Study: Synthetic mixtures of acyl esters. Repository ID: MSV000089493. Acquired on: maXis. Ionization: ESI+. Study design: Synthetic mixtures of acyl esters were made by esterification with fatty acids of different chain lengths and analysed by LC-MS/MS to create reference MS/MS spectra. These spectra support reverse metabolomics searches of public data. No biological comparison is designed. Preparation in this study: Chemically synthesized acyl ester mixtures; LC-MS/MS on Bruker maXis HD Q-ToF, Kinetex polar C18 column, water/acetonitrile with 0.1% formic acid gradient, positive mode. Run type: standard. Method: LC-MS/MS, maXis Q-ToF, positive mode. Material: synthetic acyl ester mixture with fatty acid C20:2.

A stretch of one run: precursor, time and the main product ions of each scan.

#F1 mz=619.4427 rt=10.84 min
619.4427 : 100%
617.4372 : 5%
181.0827 : 5%

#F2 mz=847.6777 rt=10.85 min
249.1472 : 100%
621.5229 : 64%
331.2625 : 43%
539.4095 : 34%
622.5280 : 26%
250.1485 : 18%
540.4145 : 16%
847.6863 : 7%
623.5295 : 5%
197.0804 : 5%

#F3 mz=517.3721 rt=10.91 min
517.3749 : 100%
515.3527 : 5%

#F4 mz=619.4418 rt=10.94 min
619.4417 : 100%
540.0023 : 7%
617.4435 : 6%
293.1434 : 4%

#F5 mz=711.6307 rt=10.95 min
711.6268 : 100%
709.5004 : 14%
345.2752 : 14%
708.5075 : 9%
669.5700 : 7%
295.1491 : 5%
369.1924 : 5%

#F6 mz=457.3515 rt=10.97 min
457.3507 : 100%
209.0756 : 5%
255.1194 : 4%
267.1216 : 4%

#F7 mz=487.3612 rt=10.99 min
487.3634 : 100%
197.0787 : 4%
181.0825 : 3%
235.1316 : 3%
485.3676 : 2%

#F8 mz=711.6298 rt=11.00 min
711.6281 : 100%
345.2754 : 15%
708.4888 : 12%
709.5002 : 7%
193.0806 : 5%
346.2809 : 5%
709.4656 : 5%
177.0897 : 4%
181.0824 : 4%
209.0792 : 3%
708.6304 : 3%

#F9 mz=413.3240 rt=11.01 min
413.3257 : 100%
354.1992 : 7%
251.0878 : 6%
152.0807 : 6%
411.2067 : 6%
211.0970 : 5%

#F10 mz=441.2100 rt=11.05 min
438.2408 : 100%
255.1227 : 97%
439.2325 : 81%
195.0931 : 57%
181.0844 : 54%
237.1071 : 54%
251.0873 : 40%
197.0771 : 39%
193.0798 : 34%
295.1579 : 34%
223.0941 : 30%
267.1159 : 28%

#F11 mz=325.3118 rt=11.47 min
186.9264 : 100%
168.9152 : 57%
188.9242 : 34%
152.9468 : 32%
170.9562 : 31%
171.9039 : 12%
153.8925 : 12%
170.9151 : 10%
246.9303 : 9%
169.9156 : 9%
189.9155 : 7%
187.9301 : 7%
166.9216 : 7%
152.0583 : 7%
168.9646 : 7%
203.9416 : 7%
188.9684 : 6%
206.9321 : 6%
154.9457 : 5%
